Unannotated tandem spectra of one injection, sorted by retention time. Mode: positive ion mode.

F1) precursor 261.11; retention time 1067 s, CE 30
Product m/z,RA
55.55,2898
55.68,2949
56.53,2820
59.53,3030
60.76,2742
63.41,3210
70.45,3113
71.48,3013
71.60,3401
81.36,3125
97.90,3206
108.52,3247
136.19,2766
139.80,2771
191.49,3215
210.43,3096
217.34,3491
224.04,10000

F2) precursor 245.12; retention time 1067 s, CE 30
Product m/z,RA
56.11,2457
63.00,2231
65.32,2927
65.49,2954
66.91,2252
68.19,2505
77.34,3318
78.47,2639
81.73,2776
115.25,2588
120.08,2374
123.28,2428
180.66,2433
184.16,2815
187.24,3020
206.42,2666
222.89,10000

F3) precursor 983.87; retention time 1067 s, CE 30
Product m/z,RA
68.10,1493
68.22,1715
68.82,1365
72.42,1666
74.05,1595
80.92,1387
95.42,1532
102.33,1711
109.16,1483
110.47,1588
119.14,1444
122.25,1636
126.44,1516
174.60,1980
194.27,1786
221.08,3032
221.10,10000
294.06,1505
299.80,1733
301.48,1849
301.49,3579
315.08,1528
407.32,1595
420.43,1641
752.87,2343
854.90,1749

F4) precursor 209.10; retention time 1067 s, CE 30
Product m/z,RA
55.22,7495
55.63,7271
56.22,7563
56.74,7529
60.61,7925
61.00,10000
74.33,7607
78.01,8271
91.84,8286
102.16,7236
103.15,8979
106.53,8301
165.92,8359
182.82,8950
187.03,7881
190.94,8486

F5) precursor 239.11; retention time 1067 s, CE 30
Product m/z,RA
52.15,4067
62.89,4924
63.69,4163
64.05,4922
64.17,4443
65.36,4297
65.42,4421
65.43,4097
65.45,6123
65.46,4192
68.03,4507
71.03,5146
80.28,5889
85.35,4504
86.24,4282
93.89,4998
102.28,5312
102.28,5146
114.63,4993
123.09,4780
148.77,4985
159.67,4753
223.84,8223
223.85,10000

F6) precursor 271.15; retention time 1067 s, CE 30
Product m/z,RA
53.48,4258
55.57,5190
56.52,4607
57.59,4658
62.82,4392
65.00,4443
65.36,4656
65.39,5132
68.06,5576
68.11,4319
73.77,4714
92.74,6040
92.81,5361
150.24,6274
168.90,4746
174.60,6079
225.15,10000
234.87,4753
246.07,5015

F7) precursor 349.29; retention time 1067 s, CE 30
Product m/z,RA
51.17,1783
57.88,1947
57.96,1996
58.38,2261
60.39,2278
73.98,2277
84.79,2046
99.83,2179
116.57,1987
117.05,2181
117.05,1841
121.68,1763
156.19,1980
161.15,2054
173.99,2295
178.34,2369
201.10,2612
222.76,10000
273.73,2059
301.50,2898
333.90,2566

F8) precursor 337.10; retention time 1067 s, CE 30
Product m/z,RA
50.30,4341
50.44,4050
57.06,4431
59.81,3606
63.42,5435
66.24,4099
68.63,4607
68.65,4355
71.52,4177
71.52,3989
71.54,4739
77.91,3911
81.53,4888
87.48,4697
105.35,4250
110.10,4600
141.59,4343
162.73,4712
166.81,4155
222.74,10000
222.76,9395
269.52,4250

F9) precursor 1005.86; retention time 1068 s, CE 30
Product m/z,RA
73.99,2163
78.27,2074
79.36,1770
93.02,1825
107.02,1594
169.66,1938
185.37,2211
194.22,1750
219.03,1735
221.93,10000
254.27,1810
259.57,2286
301.50,2423
329.96,1770
349.45,2072
360.06,1864
418.06,1898
466.14,2029
548.17,1946

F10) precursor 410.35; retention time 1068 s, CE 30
Product m/z,RA
62.88,4548
62.91,4036
65.22,3884
65.32,3762
68.02,5474
74.80,4033
77.45,4001
92.67,5737
117.30,3867
118.34,4023
120.69,4248
121.60,5688
156.45,4158
162.80,4126
168.09,3635
179.66,4490
200.71,4385
227.03,4058
229.25,3979
268.54,4177
278.29,4248
301.50,10000
307.01,4316
322.21,3926
374.61,3955
377.94,4656

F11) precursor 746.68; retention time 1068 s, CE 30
Product m/z,RA
53.60,5962
61.77,5366
65.99,5869
85.50,5005
85.82,5596
92.65,5005
108.81,5244
116.91,5229
125.52,5283
128.18,4541
142.95,5098
173.48,5381
175.17,5352
175.18,6401
193.19,5000
301.48,10000
324.11,5195
326.96,5962
479.57,6309
484.10,5757
644.70,5947

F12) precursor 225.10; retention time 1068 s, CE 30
Product m/z,RA
50.07,3423
56.16,3384
62.88,3481
68.22,3699
71.01,3618
74.05,4558
77.26,3269
77.31,3547
77.31,4180
82.02,3523
84.57,3672
91.59,3726
106.19,4204
123.00,3594
159.79,3843
204.38,3901
208.72,5176
209.73,3955
212.55,3521
216.28,4465
225.34,10000

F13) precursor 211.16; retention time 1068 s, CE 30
Product m/z,RA
62.95,7905
62.96,8643
66.73,8091
68.21,9829
74.14,9517
84.58,9150
102.09,7988
132.07,8481
144.50,9038
152.78,9224
157.21,7915
167.21,8721
168.76,10000
179.18,8716
200.72,8091

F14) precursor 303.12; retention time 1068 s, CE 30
Product m/z,RA
51.21,3701
52.16,3826
63.43,4795
63.45,4548
63.46,4690
63.48,3706
66.00,3699
68.73,4023
74.69,4600
78.65,4224
115.25,3813
118.16,3733
121.12,3176
125.11,3984
129.84,4104
149.29,3628
150.29,3613
180.57,3821
210.92,3633
223.25,10000
223.26,4863
224.65,4255
286.70,3992
301.49,6274

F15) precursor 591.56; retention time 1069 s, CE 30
Product m/z,RA
53.49,3359
54.74,4092
57.19,3313
59.28,3591
62.97,3818
65.46,3987
68.19,4121
77.72,3987
92.98,3872
99.68,3943
102.25,3938
122.23,4363
178.36,3743
201.85,3999
218.85,4521
220.13,3562
220.28,3962
224.22,10000
255.19,3821
316.89,4746
324.94,4172
345.00,3821
477.30,4023
497.95,3833
526.04,4814

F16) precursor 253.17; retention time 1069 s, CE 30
Product m/z,RA
55.16,1676
55.16,1464
59.90,1477
63.04,1737
63.05,1992
65.58,1472
65.60,1765
68.21,1514
68.29,1534
71.16,1681
74.23,1611
74.94,1383
77.49,1748
80.01,1519
80.97,1431
92.92,1582
93.08,1505
99.58,1506
105.36,1460
110.43,1539
119.78,1631
153.75,1512
168.56,1421
221.05,10000
221.07,3137
224.00,1611

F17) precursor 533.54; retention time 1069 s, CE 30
Product m/z,RA
53.48,4795
58.28,3657
58.71,3953
65.32,3848
65.35,3604
65.49,3459
68.11,4233
68.18,4072
70.91,4807
74.13,4763
84.41,3818
85.71,3774
113.12,4421
132.51,4097
152.17,3594
161.59,4673
180.98,3870
212.22,4644
224.39,10000
224.40,4812
235.00,3711
243.84,4277
254.08,4436
346.34,4148
401.51,4287
524.63,4502

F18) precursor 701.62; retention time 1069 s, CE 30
Product m/z,RA
51.30,1681
56.24,2151
64.54,1942
69.03,1823
74.25,1782
77.41,1726
77.42,2107
80.17,1882
81.02,2234
85.19,1838
93.34,1891
94.04,2015
96.94,1793
97.46,2058
99.14,2266
99.88,1823
102.10,2107
107.10,2058
111.08,1980
171.70,2610
222.39,10000
223.69,1917
301.49,2952
678.06,2273

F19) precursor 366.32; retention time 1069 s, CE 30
Product m/z,RA
59.93,2097
60.47,2385
64.17,2166
65.46,2262
65.53,2600
66.67,2113
68.19,2289
69.66,2306
93.14,2026
102.10,2257
108.52,2203
122.52,2458
130.77,2483
145.24,2394
191.66,2234
221.68,10000
264.10,2129
301.49,4111

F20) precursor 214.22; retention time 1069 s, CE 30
Product m/z,RA
50.44,6255
53.31,6465
55.90,7983
56.16,6216
57.07,7178
59.39,7573
62.82,8296
68.04,9062
70.89,7734
77.22,7852
79.11,7236
80.69,7749
84.36,10000
93.75,6689
102.12,9707

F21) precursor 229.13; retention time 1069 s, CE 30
Product m/z,RA
51.47,3831
57.78,3940
60.89,5093
63.43,5181
65.99,4001
66.01,3484
68.71,4631
68.72,5161
68.74,4617
68.74,4807
77.82,4358
85.15,3943
91.28,4375
93.72,3738
127.29,4382
147.48,3811
163.95,4197
183.39,4656
196.62,4282
224.81,10000

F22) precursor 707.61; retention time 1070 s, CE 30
Product m/z,RA
60.31,4265
60.58,4731
62.06,3955
62.86,4526
65.39,4802
71.09,4648
77.36,5303
89.39,4531
92.99,4075
95.08,4827
110.86,4026
114.25,4204
122.91,5576
156.43,4839
174.61,4023
221.37,4897
301.48,10000
301.50,5498
311.20,4082
318.14,5547
437.53,4497

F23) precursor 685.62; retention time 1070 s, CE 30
Product m/z,RA
50.74,2686
65.42,2817
68.14,3135
68.14,3398
68.25,2690
71.02,2847
74.09,3105
74.14,2998
82.18,2766
83.73,2703
84.59,3118
85.98,2539
88.17,2781
102.20,2710
159.71,3630
169.68,2817
210.84,2917
222.97,10000
245.87,2747
252.51,3069
281.65,2898
301.49,3843
307.67,3621
326.20,3157
341.67,2876
415.25,2625
514.97,2979
519.85,2615
557.25,2874

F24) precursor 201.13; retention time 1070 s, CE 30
Product m/z,RA
56.22,9131
59.01,7891
62.82,7710
65.37,8931
65.37,8413
67.94,8018
72.52,9341
73.95,8442
79.43,9468
79.90,7974
113.22,7754
131.06,7803
142.26,8018
175.84,10000

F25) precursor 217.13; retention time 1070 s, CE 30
Product m/z,RA
50.79,7920
51.46,8945
60.00,8896
60.41,8843
62.91,8394
62.95,8608
65.41,8926
68.17,8115
74.00,9116
77.38,9082
107.00,7959
113.28,8794
116.04,10000
129.79,8560
133.27,7969
133.83,8267
140.87,7676
166.28,8008
191.46,8716
201.81,7554

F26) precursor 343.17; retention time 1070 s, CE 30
Product m/z,RA
50.90,3818
51.92,3293
53.39,3198
54.71,3628
57.99,3286
59.06,3105
61.72,2981
62.74,4143
65.37,5601
65.44,3484
68.14,3611
69.51,4114
70.91,3938
71.01,3503
77.30,4326
91.07,3916
106.25,3247
112.21,3582
225.39,10000
244.51,4331
260.47,3784
294.93,4314
299.22,3901

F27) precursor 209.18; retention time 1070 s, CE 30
Product m/z,RA
60.97,6060
62.92,6177
62.93,6587
62.95,7329
65.44,6069
65.44,6909
65.50,7490
68.07,6816
68.21,6104
71.01,6543
71.05,9165
74.00,6689
74.11,10000
88.54,6177
93.86,5420
107.53,6895
108.89,6479
121.14,6860
121.73,6123
126.20,5913
155.86,6226
195.21,5894
205.17,5991
206.59,5732

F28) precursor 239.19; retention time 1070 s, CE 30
Product m/z,RA
59.21,3296
61.04,3115
63.40,3918
65.98,3284
68.70,3296
81.43,3960
89.28,3586
93.12,3303
96.42,4089
97.21,3159
103.67,2864
104.43,2800
200.07,3396
224.55,10000
239.54,3035

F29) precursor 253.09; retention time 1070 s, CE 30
Product m/z,RA
60.59,7769
62.92,10000
65.37,6831
65.37,9897
70.99,8589
70.99,8525
77.48,7188
80.82,8491
107.92,7651
124.54,8843
136.20,8022
141.31,8750
142.06,8896
150.38,8008
172.44,8931
220.35,8896

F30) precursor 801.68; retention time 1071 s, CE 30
Product m/z,RA
60.82,1985
62.85,2347
64.94,2084
65.33,2169
65.39,1989
65.55,2179
68.11,2612
70.95,2810
70.97,2346
72.85,2238
73.98,2013
77.28,1958
77.31,1947
81.28,2054
88.45,2214
97.23,1923
150.47,2491
208.77,2325
212.24,2422
222.59,10000
230.71,2639
255.03,2343
301.49,2686
321.67,2091
354.10,2318
600.13,2426

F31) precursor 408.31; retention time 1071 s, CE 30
Product m/z,RA
59.06,3403
65.36,3262
68.09,3992
80.48,3083
81.44,3254
99.77,3018
102.26,3230
149.79,3235
224.68,10000
229.27,3235
231.22,3459
244.63,3374
265.81,3101
383.39,3706

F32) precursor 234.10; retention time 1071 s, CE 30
Product m/z,RA
52.72,4961
58.63,5342
66.06,5781
67.06,5103
68.76,6045
71.50,6875
102.10,6543
103.31,6099
123.75,6152
132.36,6831
135.29,5493
139.12,6299
143.19,5142
160.11,6436
187.21,6504
204.92,5947
215.61,6167
224.67,7456
224.68,10000

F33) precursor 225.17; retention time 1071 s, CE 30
Product m/z,RA
65.61,2185
68.32,2363
71.18,2524
73.77,2791
76.91,2397
77.41,2346
77.50,2469
92.56,2460
153.88,2426
160.13,2438
220.91,10000
220.92,8755

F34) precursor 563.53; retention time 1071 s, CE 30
Product m/z,RA
50.97,4670
55.77,5664
61.31,4534
62.17,4998
63.02,4326
64.35,4956
79.51,4749
164.44,5376
173.56,6030
192.26,5674
222.87,5752
224.56,10000
235.56,5459
243.13,5977
282.05,6123
307.10,5713
431.27,5293

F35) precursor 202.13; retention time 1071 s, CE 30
Product m/z,RA
52.51,8057
62.74,8877
62.86,7905
65.24,8442
65.38,10000
66.34,7744
66.66,8867
75.08,8232
77.25,8735
77.29,8472
77.35,7534
80.83,7520
81.40,7798
83.37,8018
88.51,7520
91.91,7686
102.02,7925
102.09,8521
171.23,7983
197.69,9175

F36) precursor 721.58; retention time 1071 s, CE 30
Product m/z,RA
55.21,3933
56.04,3738
56.59,6265
58.78,4631
61.08,3989
61.23,4304
79.10,3679
93.34,3560
93.48,3838
103.03,3545
103.78,3875
114.01,4919
139.36,3635
139.87,4041
140.91,4182
178.03,3635
183.20,5142
289.57,4504
301.48,10000
301.50,5703
313.94,4045
365.13,4695
480.36,4277

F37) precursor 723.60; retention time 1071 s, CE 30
Product m/z,RA
52.30,3081
59.42,3052
59.57,3411
62.95,3240
62.97,3010
66.11,3098
68.13,3076
80.50,2759
81.20,3372
95.83,3235
102.10,3281
123.28,3730
139.12,3120
151.02,3386
198.84,3115
223.92,10000
223.93,3608
239.38,3247
279.04,3933
280.98,3110
320.54,3420
349.17,3320
444.74,3516
659.58,3760
711.18,3406

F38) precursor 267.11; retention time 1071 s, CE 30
Product m/z,RA
53.15,4509
59.56,4446
62.33,3914
62.87,4880
62.99,3706
65.54,3945
68.26,4453
74.05,4302
110.87,4866
171.01,4485
171.76,4678
216.09,4883
224.27,9399
224.28,10000
227.23,4849
233.54,4966
256.06,5049

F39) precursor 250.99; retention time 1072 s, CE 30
Product m/z,RA
57.14,1354
58.51,1226
59.69,1311
68.30,1689
71.24,1327
74.17,1492
77.42,1373
80.85,1532
88.69,1368
90.83,1304
107.71,1510
120.62,1355
129.32,1263
171.12,1384
188.78,1526
220.89,10000
224.10,1589
224.11,1506
245.53,1343

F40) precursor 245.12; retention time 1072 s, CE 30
Product m/z,RA
50.73,4497
50.83,4324
52.80,4761
62.45,4712
62.86,4331
68.53,5942
71.04,4377
74.11,5142
74.21,4465
77.13,5879
82.53,4973
88.65,4363
109.10,4741
153.23,5625
153.34,4797
195.58,5225
204.35,6133
224.76,10000
224.77,9790

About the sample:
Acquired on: Thermo Q Exactive HF-X Orbitrap
Preparation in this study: Plasma fractionated by FPLC (Superose 6); lipids extracted with MTBE/methanol/water with SPLASH internal standard; reversed-phase C30 LC-MS, Q Exactive HF-X, polarity switching, 200-1400 m/z.
Study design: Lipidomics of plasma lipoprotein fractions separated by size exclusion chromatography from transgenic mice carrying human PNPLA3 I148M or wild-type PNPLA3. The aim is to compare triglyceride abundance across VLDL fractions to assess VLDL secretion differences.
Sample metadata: method: reversed phase C30, polarity switching; run type: pooled QC; material: Blood (plasma); sec fraction: QC Pool
Project: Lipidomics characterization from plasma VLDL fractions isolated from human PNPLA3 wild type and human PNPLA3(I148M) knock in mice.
